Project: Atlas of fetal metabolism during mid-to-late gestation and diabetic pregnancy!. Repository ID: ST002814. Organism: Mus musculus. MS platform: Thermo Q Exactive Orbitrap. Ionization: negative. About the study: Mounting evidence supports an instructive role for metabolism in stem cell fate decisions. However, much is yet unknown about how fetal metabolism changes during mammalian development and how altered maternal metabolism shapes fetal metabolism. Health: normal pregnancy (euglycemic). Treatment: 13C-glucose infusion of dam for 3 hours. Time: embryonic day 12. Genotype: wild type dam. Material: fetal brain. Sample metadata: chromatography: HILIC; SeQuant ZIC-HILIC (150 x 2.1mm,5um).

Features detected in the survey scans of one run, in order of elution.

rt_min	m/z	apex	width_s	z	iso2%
8.10	357.1049	5.8e4	22	-	-
8.10	177.0390	5.5e4	28	-	-
8.10	301.0638	5.4e4	13	-	-
8.10	243.0972	5.3e4	18	-	-
8.10	117.0087	5.0e4	22	-	-
8.10	247.0381	4.8e4	15	-	-
8.10	303.0706	3.9e4	16	-	-
8.10	267.0725	3.8e4	28	-	-
8.10	382.0985	3.6e4	13	-	-
8.10	114.9564	2.0e4	63	-	-
8.15	132.0122	1.9e5	22	-	-
8.15	131.9876	1.6e5	22	-	-
8.15	397.1278	1.1e5	25	-	-
8.15	283.0967	9.0e4	25	-	-
8.15	174.0234	7.8e4	22	-	-
8.15	89.0422	6.8e4	28	-	-
8.15	132.0190	4.6e4	18	-	-
8.15	296.0809	4.6e4	18	-	-
8.15	132.0378	4.3e4	19	-	-
8.15	134.0180	4.2e4	22	-	-
8.15	304.0768	3.9e4	18	-	-
8.15	236.0762	3.4e4	22	-	-
8.15	265.0665	2.9e4	12	-	-
8.15	72.0075	2.6e4	28	-	-
8.15	196.0210	2.6e4	16	-	-
8.15	96.9832	2.2e4	22	-	-
8.15	157.0601	2.1e4	41	-	-
8.21	131.0333	1.3e5	28	-	-
8.21	154.0105	1.1e5	18	-	-
8.21	287.0483	9.0e4	12	-	-
8.21	337.0767	6.1e4	15	-	-
8.21	392.0946	5.9e4	18	-	-
8.21	374.0839	5.7e4	15	-	-
8.21	181.0129	5.4e4	31	-	-
8.21	319.0766	4.8e4	22	-	-
8.21	132.0177	4.8e4	19	-	-
8.21	343.1160	3.7e4	12	-	-
8.21	218.0292	3.7e4	72	-	-
8.21	184.9510	3.4e4	50	-	-
8.21	191.0541	3.3e4	22	-	-
8.21	182.9774	3.1e4	41	-	-
8.26	384.0765	2.0e5	19	-	-
8.26	304.0428	1.1e5	12	1	-
8.26	182.9545	9.4e4	117	-	-
8.26	346.0528	8.8e4	19	-	-
8.26	162.0391	8.5e4	22	-	-
8.26	182.9556	7.9e4	28	-	-
8.26	191.0871	6.4e4	28	-	-
8.26	190.9476	5.9e4	22	-	-
8.26	306.0492	5.5e4	15	-	-
8.26	147.0753	5.2e4	38	-	-
8.26	146.9805	4.5e4	31	-	-
8.26	208.0448	4.5e4	19	-	-
8.26	307.0527	4.4e4	12	-	-
8.26	129.0330	3.7e4	28	-	-
8.26	129.0564	3.2e4	28	-	-
8.26	304.0598	2.7e4	15	-	-
8.26	209.1086	2.5e4	18	-	-
8.31	85.0279	2.2e5	34	-	-
8.31	274.1034	1.9e5	19	1	-
8.31	99.0071	1.6e5	41	-	-
8.31	280.1025	1.4e5	19	-	-
8.31	558.0613	1.3e5	19	1	-
8.31	337.0398	1.0e5	19	-	-
8.31	355.0502	8.2e4	22	-	-
8.31	80.9731	7.8e4	19	-	-
8.31	390.9797	7.3e4	22	-	-
8.31	130.9970	5.7e4	31	-	-
8.31	391.0307	5.5e4	15	-	-
8.31	294.9919	5.5e4	38	-	-
8.31	382.9939	5.2e4	22	-	-
8.31	364.9831	5.2e4	15	-	-
8.31	372.9690	4.7e4	19	-	-
8.31	182.9457	4.0e4	76	-	-
8.31	259.9833	3.1e4	22	-	-
8.31	248.9826	2.6e4	12	-	-
8.31	144.0286	2.3e4	19	-	-
8.31	249.1483	2.3e4	165	-	-
8.31	166.0645	1.9e4	22	-	-
8.36	393.0928	1.7e5	19	-	-
8.36	409.0411	1.7e5	18	-	-
8.36	427.0513	1.6e5	16	-	-
8.36	366.0416	1.5e5	12	-	-
8.36	604.1275	8.4e4	13	-	-
8.36	96.9758	7.7e4	78	-	-
8.36	83.0122	7.5e4	31	-	-
8.36	313.0026	7.5e4	31	-	-
8.36	190.9889	7.5e4	31	-	-
8.36	203.0656	6.8e4	22	-	-
8.36	209.0116	6.0e4	22	-	-
8.36	147.0085	5.2e4	38	-	-
8.36	291.0111	5.2e4	12	-	-
8.36	224.0219	4.4e4	22	-	-
8.36	191.0253	4.4e4	16	-	-
8.36	408.0447	4.1e4	15	-	-
8.36	440.0661	3.5e4	22	-	-
8.36	208.9955	3.2e4	22	-	-
8.36	302.9947	3.0e4	19	-	-
8.36	79.9552	2.9e4	25	-	-
8.36	129.0226	2.5e4	19	-	-
8.36	100.0387	1.7e4	28	-	-
8.41	258.0372	2.0e5	22	-	-
8.41	509.0575	1.3e5	19	-	-
8.41	150.9927	1.2e5	25	-	-
8.41	382.0405	9.9e4	12	-	-
8.41	188.0185	8.2e4	28	-	-
8.41	160.0234	7.0e4	38	-	-
8.41	421.1142	5.9e4	19	-	-
8.41	229.0818	5.9e4	22	-	-
8.41	458.0764	5.8e4	22	-	-
8.41	210.0075	5.2e4	16	-	-
8.41	315.0487	4.9e4	28	-	-
8.41	426.0545	4.2e4	19	-	-
8.41	231.9969	3.7e4	16	-	-
8.41	470.0355	3.7e4	13	-	-
8.41	499.0393	3.6e4	13	-	-
8.41	326.0372	2.6e4	22	-	-
8.41	297.0384	2.5e4	28	-	-
8.41	94.9688	2.4e4	262	-	-
8.41	217.0143	2.2e4	15	-	-
8.41	387.0767	1.6e4	12	-	-
8.47	443.0442	1.7e5	19	-	-
8.47	289.9937	1.2e5	16	-	-
8.47	171.0396	1.1e5	22	-	-
8.47	490.0484	1.0e5	16	-	-
8.47	654.0797	9.2e4	16	-	-
8.47	253.0124	7.2e4	16	-	-
8.47	288.0045	6.1e4	22	-	-
8.47	527.0678	6.0e4	16	-	-
8.47	189.0501	5.4e4	22	-	-
8.47	526.0692	4.7e4	13	-	-
8.47	191.0487	4.7e4	26	-	-
8.47	420.0063	4.4e4	19	-	-
8.47	265.9850	4.3e4	19	-	-
8.47	297.9656	3.7e4	29	-	-
8.47	839.0872	3.1e4	16	-	-
8.47	78.9497	3.1e4	35	-	-
8.47	459.0757	3.0e4	13	-	-
8.47	328.0437	2.4e4	16	-	-
8.47	476.0867	2.4e4	13	-	-
8.47	297.8857	1.9e4	19	-	-
8.47	339.0552	1.8e4	25	-	-
8.47	78.9389	1.5e4	22	-	-
8.52	817.1071	2.1e5	16	1	-
8.52	210.1070	2.0e5	13	-	-
8.52	273.0369	1.9e5	22	1	19
8.52	379.0266	1.8e5	16	1	-
8.52	613.1366	1.3e5	19	1	-
8.52	364.0259	1.2e5	16	-	-
8.52	637.0552	9.8e4	16	-	-
8.52	209.9487	9.4e4	16	-	-
8.52	305.5423	8.9e4	19	-	-
8.52	253.0488	7.7e4	29	-	-
8.52	210.0489	6.0e4	13	-	-
8.52	210.0137	5.4e4	19	-	-
8.52	628.0539	5.0e4	19	-	-
8.52	102.9686	3.0e4	16	-	-
8.52	176.9344	3.0e4	13	-	-
8.52	616.1466	2.6e4	19	-	-
8.52	88.9864	2.4e4	54	-	-
8.52	95.0035	2.1e4	60	-	-
8.57	168.9891	1.7e5	19	1	-
8.57	120.0277	1.5e5	19	1	106
8.57	210.0583	1.5e5	22	-	-
8.57	171.9991	9.7e4	19	-	-
8.57	429.0306	8.2e4	19	1	-
8.57	73.0279	8.0e4	35	-	-
8.57	431.0368	7.2e4	22	-	-
8.57	150.0382	6.3e4	22	-	-
8.57	202.0706	5.8e4	25	-	-
8.57	465.9992	4.6e4	22	-	-
8.57	94.9914	3.5e4	145	-	-
8.57	182.9801	3.3e4	29	-	-
8.57	298.0753	3.2e4	25	-	-
8.57	131.0244	2.8e4	22	-	-
8.57	151.0416	2.7e4	13	-	-
8.57	78.9650	2.7e4	22	-	-
8.57	233.1015	1.8e4	19	-	-
8.57	110.0231	1.7e4	29	-	-
8.57	144.0649	1.6e4	35	-	-
8.62	112.0387	2.1e5	29	1	11
8.62	190.0164	1.5e5	29	-	-
8.62	373.0276	1.1e5	16	-	-
8.62	115.0488	9.0e4	29	-	-
8.62	514.0467	8.2e4	13	-	-
8.62	193.0261	7.3e4	32	1	-
8.62	183.0299	5.8e4	67	-	-
8.62	286.0320	4.9e4	22	-	-
8.62	105.9343	2.2e4	98	-	-
8.62	134.9594	2.2e4	57	-	-
8.62	86.0231	1.7e4	25	-	-
8.62	241.2160	1.6e4	16	-	-
8.68	219.9767	2.0e5	22	-	-
8.68	140.0043	2.0e5	22	-	-
8.68	140.0158	1.7e5	26	-	-
8.68	398.1285	1.6e5	22	1	-
8.68	179.9957	8.5e4	29	-	-
8.68	140.0029	7.8e4	19	-	-
8.68	323.0762	6.9e4	19	-	-
8.68	139.9991	6.6e4	13	-	-
8.68	233.0767	6.5e4	29	-	-
8.68	140.0201	5.4e4	19	-	-
8.68	140.0254	5.2e4	19	-	-
8.68	276.0823	2.7e4	13	-	-
8.68	292.0662	2.1e4	25	-	-
8.68	185.0802	2.1e4	19	-	-
8.68	332.0374	1.9e4	13	-	-
8.68	237.0903	1.6e4	37	-	-
8.73	563.0661	1.5e5	13	-	-
8.73	141.0072	1.0e5	22	-	-
8.73	223.9926	7.2e4	19	-	-
8.73	260.0876	6.5e4	19	-	-
8.73	167.9957	4.4e4	19	-	-
8.73	120.0187	4.3e4	22	-	-
8.73	172.0235	3.8e4	28	-	-
8.73	201.0503	3.0e4	13	-	-
8.73	146.0080	2.5e4	25	-	-
8.73	492.1158	2.4e4	13	-	-
8.73	113.0227	2.3e4	63	-	-
8.73	240.0170	2.1e4	16	-	-
8.73	448.1109	1.6e4	13	-	-
8.78	161.9921	2.2e5	22	-	-
8.78	139.9933	2.1e5	22	-	-
8.78	704.0848	1.6e5	13	-	-
8.78	266.0871	1.5e5	22	-	-
8.78	340.9959	1.5e5	16	-	-
8.78	217.9877	1.4e5	19	-	-
8.78	219.0607	1.3e5	13	-	-
8.78	246.0243	1.2e5	26	-	-
8.78	280.0120	1.1e5	57	-	-
8.78	351.0979	1.1e5	19	-	-
8.78	182.9912	1.0e5	35	-	-
8.78	104.0328	9.9e4	13	-	-
8.78	585.0491	9.5e4	13	-	-
8.78	295.0799	9.1e4	19	-	-
8.78	145.0312	7.1e4	13	-	-
8.78	180.0028	6.1e4	22	-	-
8.78	407.1054	5.7e4	13	-	-
8.78	347.0382	5.0e4	16	-	-
8.78	295.9651	4.6e4	13	-	-
8.78	195.9679	4.1e4	19	-	-
8.78	350.0480	4.0e4	16	-	-
8.78	145.0078	3.9e4	16	-	-
8.78	179.9902	3.6e4	19	-	-
8.78	539.1470	3.2e4	13	-	-
8.78	167.0083	3.1e4	16	-	-
8.78	231.0262	2.8e4	19	-	-
8.78	184.9528	2.2e4	16	-	-
8.78	241.9587	1.8e4	13	-	-
8.83	139.9652	1.3e5	19	-	-
8.83	161.0074	9.3e4	19	-	-
8.83	274.1397	6.3e4	23	-	-
8.83	144.9929	5.1e4	19	-	-
8.83	246.0719	4.5e4	16	-	-
8.83	221.0588	3.1e4	13	-	-
8.83	336.0688	1.9e4	13	-	-
8.89	259.9695	1.9e5	16	-	-
8.89	379.0060	1.5e5	16	-	-
8.89	182.0080	1.4e5	29	-	-
8.89	229.0105	1.4e5	19	-	-
8.89	297.9542	1.3e5	13	-	-
8.89	400.9878	1.2e5	13	-	-
8.89	320.0737	1.0e5	19	-	-
8.89	138.0180	9.7e4	32	-	-
8.89	248.0764	6.5e4	16	-	-
8.89	364.0639	5.0e4	13	-	-
8.89	284.0069	4.2e4	16	-	-
8.89	232.0205	2.2e4	13	-	-
8.89	205.0339	1.5e4	13	-	-
8.94	103.0020	2.1e5	22	-	-
8.94	357.9459	1.6e5	16	-	-
8.94	288.9954	1.6e5	20	-	-
8.94	133.0277	1.5e5	26	-	-
8.94	322.0431	1.3e5	16	-	-
8.94	133.0058	1.3e5	29	-	-
8.94	203.0658	7.6e4	19	-	-
8.94	96.9766	6.7e4	10	-	-
8.94	132.9702	6.5e4	32	-	-
8.94	194.9954	6.5e4	26	-	-
8.94	297.0103	6.1e4	42	-	-
8.94	270.0278	5.5e4	57	-	-
8.94	252.9230	5.4e4	29	-	-
8.94	377.9200	4.8e4	13	-	-
8.94	252.0378	4.6e4	29	-	-
8.94	217.0451	3.7e4	13	-	-
8.94	167.0004	3.6e4	19	-	-
8.94	171.0759	1.8e4	32	-	-
9.00	395.9987	1.9e5	16	-	-
9.00	307.0059	1.6e5	23	-	-
9.00	433.9404	1.4e5	16	-	-
9.00	238.8930	1.2e5	16	-	-
9.00	96.9572	1.2e5	20	-	-
9.00	531.9168	1.0e5	19	-	-
9.00	455.9226	1.0e5	16	-	-
9.00	220.8823	1.0e5	16	-	-
9.00	122.9053	9.7e4	20	-	-
9.00	98.9722	9.4e4	32	-	-
9.00	196.8933	8.1e4	19	-	-
9.00	414.0094	7.8e4	16	-	-
9.00	314.8789	6.6e4	19	-	-
9.00	194.9148	5.6e4	13	-	-
9.00	489.9912	5.6e4	23	-	-
9.00	553.8995	5.3e4	16	-	-
9.00	336.8694	5.3e4	13	-	-
9.00	387.1154	4.9e4	23	-	-
9.00	136.9604	4.8e4	74	-	-
9.00	318.8591	4.0e4	13	-	-
9.00	629.8935	3.5e4	16	-	-
9.00	139.0053	3.1e4	32	-	-
9.00	96.9821	2.8e4	42	-	-
9.05	356.9978	2.2e5	23	1	-
9.05	135.0356	2.1e5	13	-	-
9.05	274.9798	1.4e5	16	-	-
9.05	196.9493	1.1e5	19	-	-
9.05	236.9014	1.1e5	23	-	-
9.05	285.0176	9.1e4	19	-	-
9.05	352.8885	8.4e4	19	-	-
9.05	414.8440	8.3e4	19	-	-
9.05	240.9825	7.9e4	16	-	-
9.05	294.9264	7.9e4	16	-	-
9.05	448.0609	7.0e4	16	-	-
9.05	359.0044	6.7e4	16	-	-
9.05	179.0798	6.7e4	16	-	-
9.05	365.0511	6.5e4	13	-	-
9.05	179.0274	5.9e4	16	-	-
9.05	264.0713	5.8e4	13	-	-
9.05	295.0228	5.8e4	26	-	-
9.05	362.0119	5.6e4	19	-	-
9.05	450.0677	5.5e4	19	-	-
9.05	651.8760	5.5e4	13	-	-
9.05	136.0044	5.2e4	16	-	-
9.05	158.9237	5.0e4	16	-	-
9.05	610.7966	4.7e4	16	-	-
9.05	488.8750	4.6e4	13	-	-
9.05	738.9804	4.5e4	13	-	-
9.05	232.9782	4.3e4	16	-	-
9.05	272.9226	3.9e4	23	-	-
9.05	560.1375	3.8e4	16	-	-
9.05	454.9741	3.8e4	16	-	-
9.05	555.8622	3.5e4	13	-	-
9.05	274.9379	3.4e4	13	-	-
9.05	351.0359	3.4e4	16	-	-
9.05	367.1033	3.0e4	13	-	-
9.05	355.0088	2.8e4	19	-	-
9.10	265.0415	2.2e5	26	-	-
9.10	278.0297	2.1e5	16	-	-
9.10	232.9966	1.9e5	23	1	-
9.10	231.9931	1.9e5	19	-	-
9.10	322.0648	1.8e5	16	-	-
9.10	161.0439	1.5e5	23	-	-
9.10	274.0243	1.5e5	16	-	-
9.10	133.0194	1.4e5	26	-	-
9.10	323.0683	1.4e5	16	1	-
9.10	96.9782	1.4e5	26	-	-
9.10	182.9952	1.3e5	19	-	-
9.10	512.8199	1.3e5	23	-	-
9.10	133.0027	1.1e5	13	-	-
9.10	316.9525	1.1e5	19	1	-
9.10	320.0653	1.1e5	16	-	-
9.10	363.0178	1.1e5	23	-	-
9.10	276.0307	1.0e5	16	-	-
9.10	222.0605	1.0e5	19	-	-
9.10	275.0276	9.5e4	16	-	-
9.10	239.9790	9.0e4	16	-	-
9.10	360.0078	8.8e4	19	-	-
9.10	543.0273	7.4e4	19	-	-
9.10	386.9676	7.4e4	13	-	-
9.10	309.9939	7.3e4	13	-	-
9.10	510.8579	6.8e4	23	-	-
9.10	72.9914	6.6e4	26	-	-
9.10	396.9897	6.2e4	23	-	-
9.10	432.8540	5.9e4	19	-	-
9.10	114.9882	5.8e4	19	-	-
9.10	336.8856	5.6e4	29	-	-
9.10	319.0099	5.6e4	16	-	-
9.10	115.0151	5.6e4	19	-	-
9.10	312.0006	4.4e4	13	-	-
9.10	318.9594	4.1e4	16	-	-
9.10	641.0039	4.0e4	13	-	-
9.10	201.0365	4.0e4	26	-	-
9.10	280.0353	3.8e4	26	-	-
9.10	504.0086	3.8e4	23	-	-
9.10	272.9461	3.1e4	29	-	-
9.10	662.9855	3.0e4	13	-	-
9.10	356.8600	3.0e4	29	-	-
9.10	394.8442	3.0e4	19	-	-
9.10	137.9389	2.8e4	520	-	-
9.10	125.0227	2.8e4	29	-	-
9.10	565.0094	2.4e4	13	-	-
9.16	133.0336	2.2e5	16	-	-
9.16	133.9745	1.9e5	23	-	-
9.16	133.0551	1.9e5	13	-	-
9.16	134.0340	1.9e5	19	-	-
9.16	269.9766	1.9e5	16	-	-
9.16	134.0212	1.8e5	23	-	-
9.16	262.0314	1.7e5	26	-	-
9.16	134.9776	1.7e5	19	-	-
9.16	133.0230	1.5e5	16	-	-
9.16	134.0564	1.4e5	16	-	-
9.16	260.0246	1.4e5	26	-	-
